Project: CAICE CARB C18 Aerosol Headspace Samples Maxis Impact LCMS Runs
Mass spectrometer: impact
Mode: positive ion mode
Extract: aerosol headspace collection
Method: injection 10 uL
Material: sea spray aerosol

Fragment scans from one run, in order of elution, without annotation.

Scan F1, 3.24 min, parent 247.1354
#mz,norm. int.
187.125,999
215.119,599
132.071,519
216.126,332
133.080,314
159.088,286
145.077,264
146.078,212
131.061,198
188.132,176
158.087,146
105.037,136
199.124,134
169.083,128
158.045,122
245.157,118
147.061,112
93.074,110
155.977,110
171.085,110
120.063,108
149.098,108

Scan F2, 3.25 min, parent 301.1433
#mz,norm. int.
185.109,999
132.070,425
225.139,295
283.146,211
204.088,207
98.976,205
139.008,201
186.110,196
119.056,194
159.093,171
211.121,166
257.161,162
201.103,160
228.126,158
285.153,154
135.087,147
129.008,143
218.971,139
242.129,135
213.110,132
134.076,128
171.066,124

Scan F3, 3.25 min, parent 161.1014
#mz,norm. int.
132.068,999
131.060,307
145.075,258
133.075,147
119.057,122
104.047,121
146.085,108
47.966,88
95.933,83
130.074,82
102.037,76
104.991,71
118.050,71
143.066,71
92.047,68
121.006,68
114.105,59
134.142,58
119.091,56
53.978,55
117.991,55
54.994,49

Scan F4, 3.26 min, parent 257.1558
#mz,norm. int.
132.068,999
131.061,849
187.124,473
199.125,345
132.958,268
215.152,231
133.075,216
145.075,209
200.126,191
172.098,177
191.968,171
173.962,162
197.108,127
159.093,116
186.114,115
98.977,111
255.147,101
142.955,97
131.951,90
239.157,90
114.948,85
150.968,85

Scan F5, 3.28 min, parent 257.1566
#mz,norm. int.
131.060,999
132.069,774
133.073,543
187.124,477
132.959,439
199.124,435
142.955,274
98.975,252
145.076,236
171.090,217
215.157,214
114.944,213
197.108,210
170.082,201
239.158,196
131.952,178
159.093,174
172.100,158
200.122,155
155.970,154
104.041,139
192.974,137

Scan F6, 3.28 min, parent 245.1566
#mz,norm. int.
175.124,999
132.068,164
176.129,97
187.123,97
145.070,83
145.086,69
189.103,64
133.076,62
160.098,54
157.076,50
119.060,45
184.096,45
227.112,43
173.107,42
187.084,41
146.080,40
159.090,39
229.172,35
219.772,34
243.153,31
186.082,30

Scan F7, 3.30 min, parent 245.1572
#mz,norm. int.
175.124,999
132.068,314
176.126,159
173.110,146
145.076,136
187.119,104
131.061,101
189.103,96
133.070,78
147.089,69
146.080,69
188.123,46
160.103,41
163.062,37
177.133,36
185.115,36
144.067,34
171.113,33
188.143,31
62.889,30
143.073,30
147.116,30

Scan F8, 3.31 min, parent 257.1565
#mz,norm. int.
132.959,999
98.973,819
142.953,383
150.972,366
191.970,341
131.061,289
132.068,264
181.079,264
187.125,252
159.092,247
133.070,244
131.949,236
199.123,236
140.000,208
239.120,208
149.962,197
158.993,191
123.085,189
161.067,189
171.098,180
173.962,178
199.067,169

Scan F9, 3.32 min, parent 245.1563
#mz,norm. int.
175.125,999
132.067,489
145.077,258
187.123,154
227.164,132
173.107,125
125.093,122
146.084,106
131.061,104
133.074,102
183.064,101
105.074,100
203.118,93
170.084,82
206.983,82
215.072,82
231.105,77
48.964,74
176.131,74
145.016,73
185.075,73
186.128,73

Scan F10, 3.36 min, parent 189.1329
#mz,norm. int.
132.069,999
131.061,259
145.077,136
133.072,96
119.060,58
146.083,45

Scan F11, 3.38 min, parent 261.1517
#mz,norm. int.
243.151,999
132.068,607
215.156,499
145.076,232
244.155,142
131.061,127
146.084,74
216.159,70
133.074,65
159.091,55
172.102,42
98.974,40
201.138,36
171.092,31

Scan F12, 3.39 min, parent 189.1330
#mz,norm. int.
132.068,999
131.062,248
145.076,141
133.072,105
119.058,82
159.091,56
146.084,55

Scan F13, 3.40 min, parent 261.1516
#mz,norm. int.
243.151,999
132.068,480
215.155,480
145.077,243
131.061,155
244.153,121
133.074,102
159.090,52
216.160,47
158.082,37
172.098,37
245.157,34
201.141,31

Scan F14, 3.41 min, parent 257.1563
#mz,norm. int.
132.069,999
131.061,483
199.125,419
133.074,248
132.961,226
187.125,217
145.077,189
171.093,150
172.099,124
185.110,116
243.153,112
150.968,110
239.155,105
175.123,104
186.117,104
170.078,80
215.159,80
183.094,77
114.948,71
156.141,70
146.071,68
156.059,68

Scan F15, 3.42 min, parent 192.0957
#mz,norm. int.
150.092,999
134.061,759
149.084,712
108.081,556
107.072,424
106.065,352
174.094,139
135.062,129
151.097,90
164.068,84
109.086,76
148.078,76
132.080,73
117.059,70
120.082,61
132.961,61
133.079,51
131.071,48
175.093,44
181.074,44
145.077,37
175.071,31

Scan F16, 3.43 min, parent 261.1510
#mz,norm. int.
243.150,999
132.067,769
215.155,666
98.973,371
175.125,331
145.075,314
244.150,239
131.062,237
244.188,160
173.104,148
133.072,146
259.174,142
119.062,137
159.050,129
245.156,125
202.139,113
116.989,112
150.986,112
177.980,110
199.110,110
209.123,110
149.966,108

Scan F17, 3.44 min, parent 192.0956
#mz,norm. int.
150.092,999
149.083,716
134.060,699
108.080,581
107.073,341
106.063,316
135.067,122
190.146,99
174.093,89
132.962,88
151.094,84
122.096,82
120.082,80
130.067,80
117.059,78
175.101,77
142.951,69
109.084,62
133.084,53
132.082,51
181.075,48
93.049,47

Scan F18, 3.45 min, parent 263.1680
#mz,norm. int.
245.167,999
132.068,910
133.076,584
227.154,559
131.062,392
145.079,386
243.185,281
161.071,273
243.148,267
169.076,248
246.172,205
157.078,169
201.139,155
109.081,145
171.094,145
187.128,144
215.160,136
261.160,130
185.107,115
183.094,103
150.046,98
200.129,97

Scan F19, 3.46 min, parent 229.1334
#mz,norm. int.
213.142,999
187.082,832
168.070,823
127.953,715
147.157,597
156.937,597
122.094,588
199.143,558
109.110,548
133.098,548
184.934,548
116.044,538
186.098,519
183.096,509
184.137,509
108.059,490
166.075,490
185.012,490
186.047,490
149.064,480
111.048,470
161.108,470

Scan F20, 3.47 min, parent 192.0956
#mz,norm. int.
134.058,999
149.082,902
150.092,701
142.951,392
107.074,377
145.077,352
108.081,349
135.061,349
132.960,327
148.073,309
106.059,305
174.093,298
114.948,262
151.089,205
137.097,201
174.992,201
129.863,198
157.873,190
175.094,190
107.046,183
178.089,183
181.067,183

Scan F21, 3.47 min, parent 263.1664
#mz,norm. int.
245.165,999
133.077,940
132.067,597
227.154,558
131.060,402
145.075,378
161.072,362
243.149,281
246.165,251
146.079,184
172.098,183
228.160,173
169.076,167
189.104,122
159.053,121
170.076,116
212.097,116
215.158,94
135.065,91
171.096,86
261.156,85
228.997,79

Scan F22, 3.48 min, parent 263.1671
#mz,norm. int.
133.076,999
245.167,961
132.067,938
227.154,824
131.062,516
246.167,274
169.076,207
161.070,204
157.078,173
134.078,162
171.090,152
199.124,144
170.082,135
146.081,134
145.076,123
183.095,99
184.102,99
119.055,94
243.147,93
187.084,82
159.091,82
228.159,79

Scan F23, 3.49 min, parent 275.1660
#mz,norm. int.
257.167,999
146.086,250
159.093,229
229.172,186
258.168,131
273.171,124
132.960,113
160.095,110
173.960,81
147.083,76
173.107,67
114.953,65
116.925,62
145.076,61
185.066,59
187.124,59
187.097,53
167.970,49
131.061,49
230.171,48
131.085,46
191.888,46

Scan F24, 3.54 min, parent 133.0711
#mz,norm. int.
131.060,999
118.052,421
104.049,189
119.056,142
92.048,125
93.059,86
91.040,72
105.054,54
122.924,44
102.040,42
90.031,41
130.037,40
117.051,39
127.989,38
128.047,38
73.979,36
120.060,35
131.105,35

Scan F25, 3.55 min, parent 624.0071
#mz,norm. int.
622.027,999
540.009,131
477.991,56
558.021,50
455.987,48
393.975,37
331.950,33
475.995,32

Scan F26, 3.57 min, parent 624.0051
#mz,norm. int.
622.028,999
540.008,138
477.994,57
558.013,40
455.987,31

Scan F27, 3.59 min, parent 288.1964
#mz,norm. int.
271.181,999
132.070,326
243.190,313
145.077,293
272.196,221
187.052,182
136.024,180
173.105,175
159.091,164
108.012,162
207.101,154
228.086,151
123.085,149
207.874,149
130.966,146
131.074,146
155.990,146
183.086,146
173.140,144
229.027,141
240.143,141
259.082,141

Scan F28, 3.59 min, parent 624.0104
#mz,norm. int.
622.027,999
540.003,142
477.992,73
558.011,56
393.970,43
455.986,37

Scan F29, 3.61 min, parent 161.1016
#mz,norm. int.
132.068,999
131.060,216
145.075,128
98.974,81
132.002,80
146.107,73
130.035,72
104.070,64
97.053,60
143.063,60
104.055,59
62.893,57
120.068,57
131.089,57
121.059,55
101.007,53
135.005,53
146.088,52
96.959,49
114.139,49
145.032,49
149.021,49

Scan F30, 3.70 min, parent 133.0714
#mz,norm. int.
92.048,999
131.059,706
118.052,286
104.045,210
93.057,183
94.073,152
116.049,144
76.968,137
66.029,132
121.022,129
130.955,127
53.894,122
119.046,120
67.040,115
119.074,110
98.051,107
91.040,103
131.003,103
115.006,90
128.981,88

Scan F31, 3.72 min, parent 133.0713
#mz,norm. int.
92.047,999
131.059,704
131.083,360
103.883,202
118.061,202
93.052,185
127.845,182
104.049,172
122.981,158
70.934,151
78.954,144
66.994,124

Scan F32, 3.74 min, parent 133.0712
#mz,norm. int.
92.050,999
118.057,391
131.061,242
119.052,234
116.045,217
102.043,213
113.991,208
117.049,204
106.066,200
104.051,196
106.018,187
99.857,174
93.049,170
129.010,162
111.044,157

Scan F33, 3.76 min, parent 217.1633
#mz,norm. int.
145.077,999
146.081,133
160.101,61
132.960,45
159.092,45
119.058,31

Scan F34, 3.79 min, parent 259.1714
#mz,norm. int.
98.973,999
175.122,520
145.080,459
132.068,435
139.997,289
171.027,266
239.128,260
173.113,251
189.145,251
158.012,237
201.142,222
119.061,216
257.151,207
112.073,175
119.974,175
155.003,175
183.094,175
144.062,172
158.819,169
175.956,169
197.075,169
243.178,169

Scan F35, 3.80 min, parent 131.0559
#mz,norm. int.
92.047,999
104.049,485
118.055,478
91.048,246
64.988,195
105.058,195
80.958,188
106.070,156
119.078,134
91.873,130
124.987,123
98.935,87

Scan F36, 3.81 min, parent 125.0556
#mz,norm. int.
118.052,999
104.049,255
91.039,126
119.057,119
92.053,106
117.045,93
65.997,77
55.902,67
92.039,56
108.065,53
120.070,50
79.993,48
59.969,47
123.087,46

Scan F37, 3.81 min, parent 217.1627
#mz,norm. int.
145.077,999
132.959,607
159.090,198
142.954,180
124.002,173
98.972,172
131.949,160
114.947,147
160.100,141
133.076,139
146.079,139
191.971,134
149.964,133
143.955,128
71.901,117
116.986,105
184.040,105
164.062,97
161.128,91
138.100,86
139.849,86
161.030,84

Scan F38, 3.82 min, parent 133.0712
#mz,norm. int.
92.048,999
131.059,449
94.061,229
104.052,148
125.070,140
118.051,138
122.109,130
69.951,127
116.042,122
44.997,120
119.061,117
61.024,110
93.057,110
106.061,107
117.060,102

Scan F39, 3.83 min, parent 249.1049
#mz,norm. int.
131.061,999
247.097,159
104.050,157
132.063,117
167.919,61
129.048,54
119.058,48
185.128,39
209.041,34
105.058,34
185.932,31

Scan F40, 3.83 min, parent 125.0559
#mz,norm. int.
118.051,999
104.051,430
119.057,402
105.044,259
93.924,194
90.043,190
91.040,180
92.041,171
91.008,148
117.042,148
108.049,106
80.987,102

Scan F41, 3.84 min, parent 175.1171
#mz,norm. int.
132.069,999
131.061,233
133.072,161
145.076,111
98.973,84
119.059,42
146.081,36
173.106,32

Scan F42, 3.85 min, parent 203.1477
#mz,norm. int.
132.068,999
145.078,537
185.109,265
131.061,257
133.072,180
119.060,139
143.064,107
146.081,92
169.071,92
144.079,90
120.064,65
198.092,61
118.086,59
97.023,58
189.073,58
145.012,56
159.115,56
161.040,56
62.967,55
156.073,55
100.955,54
146.110,54

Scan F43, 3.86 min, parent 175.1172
#mz,norm. int.
132.069,999
131.061,310
145.076,129
133.069,91
119.061,75
146.081,42

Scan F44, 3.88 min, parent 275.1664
#mz,norm. int.
243.152,999
215.156,454
132.069,317
145.077,172
244.154,148
216.159,113
131.060,85
133.073,69
146.083,50
159.093,46

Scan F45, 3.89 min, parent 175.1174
#mz,norm. int.
132.069,999
131.060,347
145.076,123
133.071,111
146.083,83
119.058,77
173.104,35

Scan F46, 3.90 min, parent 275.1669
#mz,norm. int.
243.151,999
215.156,488
132.068,427
244.155,195
145.077,194
131.061,122
216.157,90
133.073,71
146.082,60
159.092,39
172.100,34

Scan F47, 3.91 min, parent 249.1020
#mz,norm. int.
131.060,999
247.100,707
229.170,514
159.041,292
247.149,283
104.049,281
167.916,270
212.075,264
133.077,255
132.063,250
145.080,208
163.090,188
119.989,166
166.941,163
215.064,163
123.840,152
171.087,152
206.918,152
175.095,149
183.797,149
170.019,146
179.916,146

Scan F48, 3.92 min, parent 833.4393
#mz,norm. int.
812.506,999
500.946,811
211.137,796
298.228,767
211.098,738
572.266,738
347.024,724
412.251,724
626.482,709
137.074,680
374.116,680
446.112,680
812.858,666
233.007,652
322.073,652
426.097,652
626.049,652
487.112,637
549.538,637
498.115,622
401.206,608
564.000,608

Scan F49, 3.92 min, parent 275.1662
#mz,norm. int.
243.150,999
132.068,497
215.155,408
244.155,218
145.076,151
131.061,150
216.156,96
146.079,66
133.074,52
157.077,52
132.959,41
173.108,41
199.095,40
172.099,37
251.099,35
225.138,34
226.141,33
147.085,32
159.090,32

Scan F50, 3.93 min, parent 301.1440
#mz,norm. int.
283.145,999
225.103,595
165.092,521
226.108,284
123.080,254
284.148,220
241.136,206
183.095,164
166.095,143
223.121,136
133.074,113
197.110,103
145.082,66
199.124,57
119.060,54
225.060,54
237.141,54
169.082,49
242.134,45
285.143,42
182.083,41
163.070,40

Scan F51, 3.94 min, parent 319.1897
#mz,norm. int.
159.092,999
231.148,237
249.159,191
213.139,163
171.093,142
132.068,140
147.089,114
201.140,113
232.151,113
173.061,100
215.156,99
175.087,93
160.094,92
119.063,87
145.076,85
208.958,84
273.150,71
258.966,68
133.080,66
171.034,65
155.040,64
135.037,63

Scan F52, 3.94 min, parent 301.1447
#mz,norm. int.
283.146,999
225.104,948
165.093,886
241.133,294
123.079,257
226.112,237
223.125,236
183.092,187
133.075,179
197.106,122
199.121,120
222.119,118
166.093,107
184.102,97
182.088,86
284.146,84
185.106,83
141.018,78
119.060,75
160.090,65
242.133,58
224.122,57

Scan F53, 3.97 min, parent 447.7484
#mz,norm. int.
447.744,999
133.085,957
144.079,834
166.088,481
240.114,434
391.184,410
221.145,400
360.824,339
229.000,320
155.103,316
210.116,316
174.075,292
121.048,288
271.096,288
183.086,278
161.065,273
199.115,273
267.064,273
383.190,273
413.135,273
186.085,269
262.143,269

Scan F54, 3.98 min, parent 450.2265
#mz,norm. int.
447.232,999
177.119,568
221.140,545
144.082,539
435.217,453
253.140,407
219.077,402
287.161,373
233.090,362
253.033,344
133.088,339
209.051,339
158.061,333
261.125,333
251.078,321
447.726,321
113.058,316
167.089,316
216.091,316
286.084,316
322.898,316
228.116,310

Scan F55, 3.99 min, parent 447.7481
#mz,norm. int.
177.118,999
133.086,950
144.083,853
217.050,458
251.130,444
123.074,430
163.071,423
54.049,409
340.927,409
376.096,409
135.077,402
265.102,402
90.073,395
111.071,395
305.167,395
196.087,389
243.027,389
245.084,389
273.051,389
383.019,389
102.067,381
191.068,381

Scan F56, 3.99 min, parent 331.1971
#mz,norm. int.
329.187,999
205.057,890
133.071,848
229.099,730
246.071,730
213.079,714
159.055,680
141.115,638
159.096,621
329.226,529
98.984,521
200.121,521
226.081,521
195.075,512
211.919,512
80.883,504
283.093,504
185.078,495
201.065,478
174.094,470
154.993,462
179.152,462

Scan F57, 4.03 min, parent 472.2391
#mz,norm. int.
177.114,999
469.261,751
221.134,660
133.084,578
469.746,537
144.074,528
210.122,520
245.055,520
166.093,512
241.047,512
455.289,512
189.105,479
304.056,479
179.064,470
225.122,462
261.993,462
469.230,454
448.008,446
195.111,437
324.959,437
188.108,429
317.181,429

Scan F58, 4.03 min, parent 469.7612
#mz,norm. int.
144.076,999
177.114,952
133.086,697
259.110,691
166.088,597
199.092,577
146.092,469
163.115,416
269.172,416
429.189,409
253.100,389
240.118,382
351.193,382
185.112,375
273.090,369
300.095,369
372.091,369
339.020,362
115.008,355
140.944,355
211.051,355
249.116,355

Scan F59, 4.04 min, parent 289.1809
#mz,norm. int.
257.166,999
146.084,487
229.170,320
247.100,183
258.170,151
287.212,132
159.093,128
145.074,105
133.077,104
160.101,100
119.060,89
230.173,81
172.104,63
273.078,63
129.051,57
173.114,57
185.114,52
271.213,51
269.200,50
147.087,49
231.177,46
131.062,45

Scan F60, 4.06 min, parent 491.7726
#mz,norm. int.
166.089,999
133.084,880
177.111,872
221.153,666
365.154,587
167.094,531
102.071,507
247.128,460
300.075,460
344.040,460
491.779,460
144.081,452
244.006,452
303.110,452
405.110,444
327.988,436
206.949,428
260.174,428
267.174,428
403.086,428
238.092,420
275.026,420

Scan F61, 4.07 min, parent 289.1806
#mz,norm. int.
257.165,999
247.100,835
146.085,722
271.220,565
249.106,381
161.024,334
287.206,331
203.947,327
173.113,324
248.102,324
159.092,295
229.174,295
145.081,267
172.123,260
147.094,256
133.077,228
143.068,224
129.049,210
105.999,206
131.062,206
147.053,206
160.095,203

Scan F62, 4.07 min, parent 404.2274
#mz,norm. int.
243.146,999
145.074,840
146.086,333
272.181,291
273.167,288
255.153,219
297.058,186
131.060,183
284.076,183
145.015,174
244.079,174
320.052,174
363.116,174
140.072,168
193.080,168
204.101,168
281.151,165
315.211,165
329.048,162
384.194,159
92.045,156
147.077,156

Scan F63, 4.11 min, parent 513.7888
#mz,norm. int.
133.085,999
134.098,662
321.132,652
177.114,632
287.054,622
306.987,622
166.089,601
177.144,601
309.763,591
261.123,571
319.946,560
296.024,550
385.955,550
123.118,540
221.145,540
239.152,540
210.122,530
287.165,520
309.140,520
444.216,520
147.085,510
196.940,510
